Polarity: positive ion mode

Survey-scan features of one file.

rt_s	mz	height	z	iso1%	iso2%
428	236.170	1.0e1	-	-	-
428	621.442	5.0e1	-	-	-
428	159.122	4.4e1	-	-	-
428	133.103	4.1e1	-	-	-
428	1092.535	3.9e1	-	-	-
428	594.290	3.2e1	-	-	-
428	171.111	2.7e1	-	-	-
428	604.442	2.1e1	-	-	-
428	718.391	1.8e1	-	-	-
428	197.140	8.1e0	-	-	-
428	147.118	7.1e0	-	-	-
429	424.161	2.6e1	-	-	-
429	692.355	3.4e1	-	-	-
430	267.075	4.4e1	-	-	-
430	557.167	4.2e1	-	-	-
430	135.118	3.0e1	-	-	-
430	665.204	1.2e1	-	-	-
430	107.084	1.2e1	-	-	-
430	424.156	2.7e1	-	-	-
430	308.091	1.6e1	-	-	-
431	141.961	4.2e1	-	-	-
431	962.429	1.8e1	-	-	-
432	963.457	2.6e1	-	-	-
432	145.936	1.4e1	-	-	-
433	315.238	1.6e1	-	-	-
433	102.090	7.1e0	-	-	-
434	1461.616	1.3e1	-	-	-
434	111.521	1.3e1	-	-	-
434	169.978	1.6e1	-	-	-
435	659.157	2.6e1	-	-	-
435	139.993	1.5e1	-	-	-
435	111.988	2.7e1	-	-	-
436	112.962	1.6e1	-	-	-
437	141.961	5.1e1	-	-	-
437	117.940	9.9e0	-	-	-
438	171.997	1.6e1	-	-	-
438	139.990	1.5e1	-	-	-
438	102.036	9.1e0	-	-	-
439	112.018	4.0e1	-	-	-
439	113.018	8.0e0	-	-	-
440	110.020	2.9e1	-	-	-
441	111.984	2.9e1	-	-	-
443	127.967	9.1e0	-	-	-
443	169.981	2.1e1	-	-	-
444	114.975	1.1e1	-	-	-
444	113.019	8.9e0	-	-	-
445	142.964	1.3e1	-	-	-
445	115.965	2.4e1	-	-	-
445	303.882	1.0e1	-	-	-
446	159.970	1.7e1	-	-	-
446	100.510	1.6e1	-	-	-
447	241.894	1.8e1	-	-	-
447	176.975	7.1e0	-	-	-
448	186.962	5.1e1	-	-	-
448	143.958	1.1e1	-	-	-
449	279.097	1.9e1	-	-	-
449	115.968	1.8e1	-	-	-
449	112.964	1.4e1	-	-	-
449	323.084	3.8e1	-	-	-
449	102.096	9.1e0	-	-	-
450	283.067	2.7e1	-	-	-
450	331.090	1.1e1	-	-	-
450	147.122	5.2e1	-	-	-
450	156.969	1.4e1	-	-	-
450	158.006	1.1e1	-	-	-
452	613.308	5.1e1	-	-	-
452	386.181	2.9e1	-	-	-
452	121.105	1.0e1	-	-	-
453	720.414	4.9e1	1	71	-
453	712.415	4.8e1	-	-	-
453	615.302	2.7e1	-	-	-
453	123.122	1.5e1	-	-	-
453	241.197	9.1e0	-	-	-
453	1097.577	4.5e1	-	-	-
453	362.303	4.4e1	-	-	-
453	171.103	2.8e1	-	-	-
453	686.439	2.1e1	-	-	-
453	182.983	2.0e1	-	-	-
453	1099.586	1.9e1	-	-	-
453	490.368	1.7e1	-	-	-
453	107.084	1.4e1	-	-	-
453	123.118	1.4e1	-	-	-
454	159.120	5.4e1	-	-	-
454	267.071	4.4e1	-	-	-
454	362.295	3.9e1	-	-	-
454	696.392	2.2e1	1	50	-
454	169.981	1.7e1	-	-	-
454	736.390	1.0e1	-	-	-
454	389.168	4.3e1	-	-	-
454	348.275	3.9e1	-	-	-
454	426.182	3.4e1	-	-	-
454	369.204	3.0e1	-	-	-
454	167.144	2.8e1	-	-	-
454	1101.571	1.8e1	1	72	69
454	589.461	1.6e1	-	-	-
454	885.271	7.1e0	-	-	-
455	389.177	5.2e1	1	22	-
455	625.486	2.6e1	-	-	-
455	597.305	1.3e1	-	-	-
455	463.313	9.1e0	-	-	-
455	363.297	9.1e0	-	-	-
455	111.084	8.1e0	-	-	-
455	112.956	8.1e0	-	-	-
456	428.199	1.0e1	-	-	-
456	176.081	9.1e0	-	-	-
456	196.146	3.9e1	-	-	-
456	348.284	3.2e1	-	-	-
456	151.117	2.2e1	-	-	-
457	145.934	1.0e1	-	-	-
458	113.965	3.8e1	-	-	-
458	409.295	1.4e1	-	-	-
459	133.104	5.3e1	-	-	-
459	981.472	1.4e1	-	-	-
459	984.495	1.3e1	-	-	-
459	480.239	5.6e1	-	-	-
459	603.325	4.8e1	-	-	-
459	137.139	4.5e1	-	-	-
459	273.084	4.1e1	-	-	-
459	487.252	3.3e1	-	-	-
459	453.266	3.3e1	-	-	-
460	119.089	5.3e1	-	-	-
460	278.228	4.1e1	-	-	-
460	121.101	3.5e1	-	-	-
460	366.161	3.4e1	-	-	-
460	596.321	3.2e1	-	-	-
460	569.374	3.1e1	-	-	-
460	866.399	2.7e1	-	-	-
460	583.371	1.2e1	-	-	-
460	135.120	4.9e1	-	-	-
460	105.071	2.5e1	-	-	-
460	110.023	2.0e1	-	-	-
460	102.093	1.2e1	-	-	-
460	251.077	7.1e0	-	-	-
460	311.097	7.1e0	-	-	-
461	137.134	4.3e1	-	-	-
461	551.157	1.1e1	-	-	-
461	156.969	1.0e1	-	-	-
461	524.244	9.7e0	-	-	-
461	134.103	7.1e0	-	-	-
461	309.112	2.7e1	-	-	-
462	128.958	4.1e1	-	-	-
462	107.084	1.4e1	-	-	-
462	280.100	2.7e1	-	-	-
462	169.985	1.4e1	-	-	-
463	297.106	1.1e1	-	-	-
463	145.934	1.5e1	-	-	-
464	115.968	1.3e1	-	-	-
465	137.097	9.1e0	-	-	-
465	111.988	2.2e1	-	-	-
465	117.962	1.0e1	-	-	-
466	280.095	2.2e1	-	-	-
466	127.976	1.0e1	-	-	-
466	141.096	7.1e0	-	-	-
466	369.008	1.3e1	-	-	-
466	109.105	9.1e0	-	-	-
466	137.980	7.1e0	-	-	-
468	112.018	4.2e1	-	-	-
468	112.960	1.3e1	-	-	-
468	169.978	1.7e1	-	-	-
468	113.016	1.1e1	-	-	-
469	139.991	2.2e1	-	-	-
469	100.510	2.2e1	-	-	-
469	241.891	1.8e1	-	-	-
470	117.940	7.1e0	-	-	-
470	117.958	1.2e1	-	-	-
471	112.517	8.1e0	-	-	-
471	186.962	4.9e1	-	-	-
471	641.248	2.3e1	-	-	-
471	577.206	1.0e1	-	-	-
471	126.959	9.1e0	-	-	-
472	128.955	5.3e1	-	-	-
472	679.272	4.2e1	-	-	-
472	115.968	2.5e1	-	-	-
472	607.315	4.5e1	-	-	-
472	532.300	2.6e1	-	-	-
472	156.975	1.9e1	-	-	-
472	171.996	1.8e1	-	-	-
473	1223.599	1.9e1	-	-	-
473	609.303	1.8e1	-	-	-
473	684.263	2.4e1	-	-	-
473	169.982	1.6e1	-	-	-
473	1225.552	1.2e1	-	-	-
474	602.359	4.3e1	-	-	-
474	682.275	3.7e1	-	-	-
474	683.289	2.1e1	-	-	-
474	569.328	2.1e1	-	-	-
474	566.314	1.8e1	-	-	-
474	284.255	1.6e1	-	-	-
474	514.288	1.3e1	-	-	-
474	607.308	5.3e1	-	-	-
474	684.278	2.6e1	-	-	-
475	636.247	3.5e1	-	-	-
475	547.292	3.3e1	-	-	-
475	637.242	2.6e1	-	-	-
475	565.304	2.3e1	-	-	-
475	529.285	1.7e1	-	-	-
475	231.056	1.2e1	-	-	-
475	302.120	7.1e0	-	-	-
475	505.285	3.9e1	-	-	-
475	533.315	1.1e1	-	-	-
475	255.220	1.1e1	-	-	-
475	300.255	1.1e1	-	-	-
475	275.204	7.1e0	-	-	-
476	552.328	1.4e1	-	-	-
476	640.245	2.9e1	-	-	-
476	111.522	1.9e1	-	-	-
477	169.978	2.0e1	-	-	-
477	680.269	3.6e1	-	-	-
477	576.210	1.5e1	1	54	-
477	100.013	9.0e0	-	-	-
478	552.341	1.5e1	-	-	-
478	159.968	1.4e1	-	-	-
479	199.995	7.1e0	-	-	-
479	605.320	1.0e1	-	-	-
480	680.278	3.1e1	-	-	-
480	576.197	1.7e1	-	-	-
480	620.227	1.6e1	-	-	-
480	143.968	1.4e1	-	-	-
480	145.934	1.5e1	-	-	-
481	156.968	1.7e1	-	-	-
481	100.507	1.4e1	-	-	-
481	302.264	2.5e1	-	-	-
481	159.974	1.5e1	-	-	-
482	110.022	2.6e1	-	-	-
482	302.257	2.4e1	-	-	-
482	547.288	1.8e1	-	-	-
482	621.264	1.3e1	-	-	-
483	241.891	2.0e1	-	-	-
483	158.006	1.3e1	-	-	-
484	117.960	1.2e1	-	-	-
484	111.519	1.1e1	-	-	-
485	303.895	1.5e1	-	-	-
485	139.989	2.3e1	-	-	-
485	184.982	1.5e1	-	-	-
485	111.524	1.4e1	-	-	-
486	112.515	8.1e0	-	-	-
486	149.028	1.8e1	-	-	-
487	117.967	1.0e1	-	-	-
488	158.001	1.1e1	-	-	-
488	102.091	9.8e0	-	-	-
489	184.988	2.0e1	-	-	-
489	149.953	1.1e1	-	-	-
489	112.519	8.3e0	-	-	-
490	145.957	1.3e1	-	-	-
491	153.987	1.0e1	-	-	-
492	154.996	2.4e1	-	-	-
492	159.965	1.7e1	-	-	-
492	258.896	1.6e1	-	-	-
493	111.987	2.1e1	-	-	-
494	156.979	2.0e1	-	-	-
495	112.018	5.4e1	-	-	-
496	115.969	2.5e1	-	-	-
496	149.954	1.0e1	-	-	-
497	113.017	8.1e0	-	-	-
498	111.519	1.4e1	-	-	-
498	130.010	1.1e1	-	-	-
499	102.096	8.1e0	-	-	-
500	303.891	1.7e1	-	-	-
500	111.522	1.9e1	-	-	-
500	331.229	1.0e1	-	-	-
500	565.313	9.1e0	-	-	-
501	159.965	1.5e1	-	-	-
501	114.965	7.1e0	-	-	-
501	100.509	2.2e1	-	-	-
502	154.999	2.6e1	-	-	-
502	169.984	2.0e1	-	-	-
502	112.522	1.1e1	-	-	-
503	241.887	2.1e1	-	-	-
504	171.996	1.8e1	-	-	-
504	111.523	1.7e1	-	-	-
504	184.991	1.7e1	-	-	-
506	112.961	1.6e1	-	-	-
506	159.967	1.2e1	-	-	-
507	497.312	1.0e1	-	-	-
509	149.954	9.1e0	-	-	-
509	485.224	9.8e0	-	-	-
510	111.987	2.6e1	-	-	-
510	145.934	1.7e1	-	-	-
510	117.938	9.1e0	-	-	-
511	547.296	9.1e0	-	-	-
512	158.008	1.2e1	-	-	-
514	100.014	8.0e0	-	-	-
514	184.992	1.8e1	-	-	-
515	147.970	8.1e0	-	-	-
517	265.111	1.9e1	-	-	-
517	129.954	8.5e0	-	-	-
517	503.234	7.1e0	-	-	-
518	169.982	2.2e1	-	-	-
518	114.974	1.3e1	-	-	-
518	112.960	1.7e1	-	-	-
518	165.991	9.1e0	-	-	-
518	185.989	8.1e0	-	-	-
519	111.984	2.4e1	-	-	-
519	115.967	2.3e1	-	-	-
519	111.521	1.9e1	-	-	-
519	258.892	1.5e1	-	-	-
519	140.994	7.1e0	-	-	-
520	112.020	4.7e1	-	-	-
521	145.935	1.4e1	-	-	-
521	110.521	1.1e1	-	-	-
522	114.972	1.2e1	-	-	-
523	171.995	1.6e1	-	-	-
523	201.010	8.1e0	-	-	-
524	241.891	3.2e1	-	-	-
524	165.985	1.0e1	-	-	-
524	184.985	1.9e1	-	-	-
526	111.987	2.4e1	-	-	-
526	169.984	2.0e1	-	-	-
526	476.287	1.5e1	-	-	-
526	110.020	3.4e1	-	-	-
526	117.964	1.2e1	-	-	-
528	364.133	9.1e0	-	-	-
528	137.969	8.1e0	-	-	-
528	275.205	3.6e1	-	-	-
528	171.999	1.3e1	-	-	-
528	112.965	1.0e1	-	-	-
529	201.011	1.2e1	-	-	-
530	143.961	1.9e1	-	-	-
530	303.894	1.2e1	-	-	-
530	153.987	1.1e1	-	-	-
530	221.154	7.1e0	-	-	-
530	536.339	2.1e1	-	-	-
531	112.517	1.2e1	-	-	-
531	117.956	1.1e1	-	-	-
532	241.889	3.1e1	-	-	-
532	223.996	1.1e1	-	-	-
533	241.886	2.8e1	-	-	-
533	154.996	2.1e1	-	-	-
533	113.012	9.1e0	-	-	-
535	115.970	1.7e1	-	-	-
536	158.006	2.0e1	-	-	-
537	111.521	2.0e1	-	-	-
537	100.015	8.1e0	-	-	-
537	111.984	2.0e1	-	-	-
537	141.001	1.4e1	-	-	-
538	115.966	1.8e1	-	-	-
538	117.956	1.6e1	-	-	-
538	114.975	1.1e1	-	-	-
539	139.991	2.3e1	-	-	-
539	115.966	1.8e1	-	-	-
539	169.981	2.3e1	-	-	-
540	140.997	1.1e1	-	-	-
540	137.991	8.8e0	-	-	-
541	404.210	4.9e1	-	-	-
541	154.995	2.2e1	-	-	-
541	321.042	9.1e0	-	-	-
542	111.985	2.0e1	-	-	-
542	405.224	1.7e1	-	-	-
542	243.890	9.1e0	-	-	-
542	121.067	5.0e1	1	14	-
542	281.107	3.0e1	-	-	-
543	267.126	3.8e1	-	-	-
543	275.213	1.8e1	-	-	-
543	489.111	1.6e1	-	-	-
544	113.019	1.2e1	-	-	-
544	139.993	2.6e1	-	-	-
544	433.246	2.1e1	-	-	-
544	106.074	7.4e0	-	-	-
545	486.109	3.0e1	-	-	-
545	288.291	2.0e1	-	-	-
545	126.962	8.2e0	-	-	-
545	586.034	7.1e0	-	-	-
546	158.005	1.7e1	-	-	-
546	239.900	7.1e0	-	-	-
546	117.958	1.6e1	-	-	-
546	112.519	1.4e1	-	-	-
546	101.506	7.1e0	-	-	-
547	111.526	1.9e1	-	-	-
548	154.996	3.2e1	-	-	-
548	199.993	1.0e1	-	-	-
549	475.268	1.7e1	-	-	-
550	489.102	1.6e1	-	-	-
550	440.086	8.1e0	-	-	-
551	159.965	1.8e1	-	-	-
551	100.013	7.1e0	-	-	-
551	169.982	1.9e1	-	-	-
552	243.890	1.3e1	-	-	-
552	165.994	9.5e0	-	-	-
552	117.938	7.1e0	-	-	-
553	303.886	1.3e1	-	-	-
553	117.958	1.1e1	-	-	-
554	158.001	1.6e1	-	-	-
554	409.173	4.8e1	-	-	-
554	111.522	2.1e1	-	-	-
554	433.259	1.4e1	-	-	-
554	281.106	1.4e1	-	-	-
554	112.520	1.2e1	-	-	-
555	432.246	4.8e1	-	-	-
555	404.221	2.6e1	-	-	-
555	143.962	2.5e1	-	-	-
555	154.992	2.5e1	-	-	-
555	158.006	2.2e1	-	-	-
555	110.016	2.1e1	-	-	-
556	140.996	1.5e1	-	-	-
556	117.934	8.1e0	-	-	-
556	111.984	2.5e1	-	-	-
556	241.890	2.4e1	-	-	-
556	101.511	8.1e0	-	-	-
557	258.889	2.0e1	-	-	-
557	113.018	1.4e1	-	-	-
